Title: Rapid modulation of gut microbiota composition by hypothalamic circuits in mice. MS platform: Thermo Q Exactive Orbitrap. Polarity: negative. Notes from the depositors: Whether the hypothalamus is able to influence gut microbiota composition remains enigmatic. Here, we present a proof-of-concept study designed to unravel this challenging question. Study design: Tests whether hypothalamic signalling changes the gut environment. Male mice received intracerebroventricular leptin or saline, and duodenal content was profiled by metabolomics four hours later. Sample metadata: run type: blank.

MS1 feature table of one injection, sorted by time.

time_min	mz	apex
12.98	299.9307	3.2e4
13.03	145.0631	5.3e4
13.03	136.9111	4.1e4
13.03	158.0582	3.9e4
13.03	193.0363	3.4e4
13.09	90.9912	1.0e5
13.09	286.9118	7.7e4
13.09	296.9815	4.4e4
13.09	209.9348	4.0e4
13.09	281.9245	3.3e4
13.14	165.0428	1.3e5
13.14	313.2385	9.1e4
13.14	229.0053	7.8e4
13.14	144.0679	7.7e4
13.14	103.0410	7.3e4
13.14	187.1096	6.1e4
13.14	165.0568	6.0e4
13.14	159.0674	5.8e4
13.14	134.0506	5.2e4
13.14	325.9068	4.7e4
13.14	328.9037	4.6e4
13.14	174.0418	4.1e4
13.14	129.0327	3.6e4
13.14	311.2227	3.1e4
13.19	282.9405	5.5e4
13.19	156.0677	4.8e4
13.19	115.0050	4.6e4
13.19	158.8478	3.3e4
13.24	169.0516	1.1e5
13.24	188.9338	4.2e4
13.30	210.9322	1.2e5
13.30	236.9535	1.0e5
13.30	255.9218	5.7e4
13.30	262.9894	5.6e4
13.30	121.0056	4.7e4
13.35	180.9006	1.1e5
13.35	181.0377	2.4e4
13.41	146.9610	9.1e4
13.41	182.8975	4.9e4
13.41	228.9036	3.5e4
13.46	240.9111	8.2e4
13.46	316.8745	5.0e4
13.46	248.8871	4.9e4
13.46	299.9192	4.4e4
13.46	237.9578	4.0e4
13.51	90.9897	6.8e4
13.51	101.0255	3.9e4
13.56	92.0107	9.5e4
13.56	194.9247	7.6e4
13.56	315.9279	3.9e4
13.56	144.9930	2.8e4
13.62	159.9730	1.2e5
13.62	189.9324	1.1e5
13.62	164.9580	4.0e4
13.62	82.9464	2.3e4
13.67	142.9974	3.9e4
13.73	66.0098	1.2e5
13.73	237.9503	1.2e5
13.73	181.9775	3.4e4
13.73	195.0518	3.1e4
13.73	144.9246	3.0e4
13.78	118.0061	5.2e4
13.78	117.0571	3.9e4
13.78	199.8876	2.5e4
13.83	146.0470	1.1e5
13.83	187.0984	1.0e5
13.83	229.0057	9.1e4
13.83	192.0675	5.7e4
13.83	159.0673	5.6e4
13.83	174.0419	5.3e4
13.83	179.9036	4.8e4
13.83	185.0939	4.4e4
13.83	126.0210	4.4e4
13.83	115.0050	4.3e4
13.83	155.8753	3.8e4
13.83	145.9428	3.5e4
13.83	163.9093	3.1e4
13.89	91.0292	1.5e5
13.89	88.0045	4.4e4
13.89	411.8810	4.3e4
13.89	82.9467	2.6e4
13.94	146.9246	6.1e4
13.94	257.9188	4.8e4
13.99	450.2856	3.7e4
13.99	325.9068	3.5e4
14.05	182.9809	8.4e4
14.05	134.0010	4.4e4
14.05	209.9346	3.9e4
14.10	146.9741	7.8e4
14.10	172.9422	3.9e4
14.10	235.9264	3.8e4
14.10	122.8956	3.4e4
14.15	277.9061	2.7e4
14.21	147.9642	1.2e5
14.21	182.9977	1.1e5
14.21	157.9718	4.5e4
14.21	136.9111	4.2e4
14.21	62.9854	3.9e4
14.21	118.9054	3.7e4
14.21	179.9037	3.2e4
